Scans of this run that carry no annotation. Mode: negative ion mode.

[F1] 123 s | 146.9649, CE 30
Top, >50%	61.987
Low, <5%	87.007

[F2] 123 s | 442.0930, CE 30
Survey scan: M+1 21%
Top, >50%	61.987

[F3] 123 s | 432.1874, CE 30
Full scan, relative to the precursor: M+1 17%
Top, >50%	61.987

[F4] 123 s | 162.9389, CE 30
Top, >50%	61.987
Mid, 5-20%	116.920

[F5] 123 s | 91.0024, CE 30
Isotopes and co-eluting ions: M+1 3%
Top, >50%	56.601

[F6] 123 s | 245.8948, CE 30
Top, >50%	61.987
High, 20-50%	199.901,245.895
Low, <5%	153.908

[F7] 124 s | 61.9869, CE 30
Top, >50%	61.987

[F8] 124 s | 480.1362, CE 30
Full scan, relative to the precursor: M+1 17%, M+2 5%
Top, >50%	61.987

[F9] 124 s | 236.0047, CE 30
Top, >50%	61.987
Low, <5%	142.997,156.888

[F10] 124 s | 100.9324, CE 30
Top, >50%	100.932
Mid, 5-20%	55.018,59.013
Low, <5%	83.013

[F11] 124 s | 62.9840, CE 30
Top, >50%	62.984
High, 20-50%	62.991

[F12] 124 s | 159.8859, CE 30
Top, >50%	61.987
High, 20-50%	159.886
Mid, 5-20%	113.925
Low, <5%	57.974,113.893

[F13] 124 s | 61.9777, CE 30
Top, >50%	61.987

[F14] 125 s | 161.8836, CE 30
Top, >50%	115.920
High, 20-50%	61.987
Mid, 5-20%	161.884

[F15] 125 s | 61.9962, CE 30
Top, >50%	61.987

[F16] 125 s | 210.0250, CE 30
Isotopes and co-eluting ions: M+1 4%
Top, >50%	61.987
Low, <5%	57.036,71.939,101.105

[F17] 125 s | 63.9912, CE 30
Top, >50%	63.991

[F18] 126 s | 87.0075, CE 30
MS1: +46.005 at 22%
Top, >50%	87.008
Mid, 5-20%	72.992
Low, <5%	59.013,81.044

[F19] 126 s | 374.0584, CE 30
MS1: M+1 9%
Top, >50%	61.987
Low, <5%	268.131

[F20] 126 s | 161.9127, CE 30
Top, >50%	115.920
High, 20-50%	61.987,161.913

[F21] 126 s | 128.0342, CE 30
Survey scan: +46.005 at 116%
Top, >50%	128.034
Low, <5%	67.221,93.581,110.261,123.740

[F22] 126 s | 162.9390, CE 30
Top, >50%	61.987
Mid, 5-20%	116.920

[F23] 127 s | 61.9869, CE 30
Top, >50%	61.987

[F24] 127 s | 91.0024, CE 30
Top, >50%	66.991,69.740

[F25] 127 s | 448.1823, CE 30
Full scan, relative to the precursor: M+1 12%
Top, >50%	61.987

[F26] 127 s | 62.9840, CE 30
Top, >50%	62.984
High, 20-50%	62.991

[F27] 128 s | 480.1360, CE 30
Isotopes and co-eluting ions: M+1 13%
Top, >50%	61.987
Low, <5%	217.537

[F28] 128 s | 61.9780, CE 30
Top, >50%	61.987

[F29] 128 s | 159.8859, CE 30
Top, >50%	61.987
High, 20-50%	159.886
Mid, 5-20%	113.925
Low, <5%	57.974,113.893

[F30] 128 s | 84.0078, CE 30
Top, >50%	60.724,60.739,67.869,72.565

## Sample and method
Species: Arabidopsis thaliana
MS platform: Thermo Q Exactive HF hybrid Orbitrap
Method: HILIC amide, negative mode
Material: plant tissue
Title: Arabidopsis Nit1 knockout metabolomics
Repository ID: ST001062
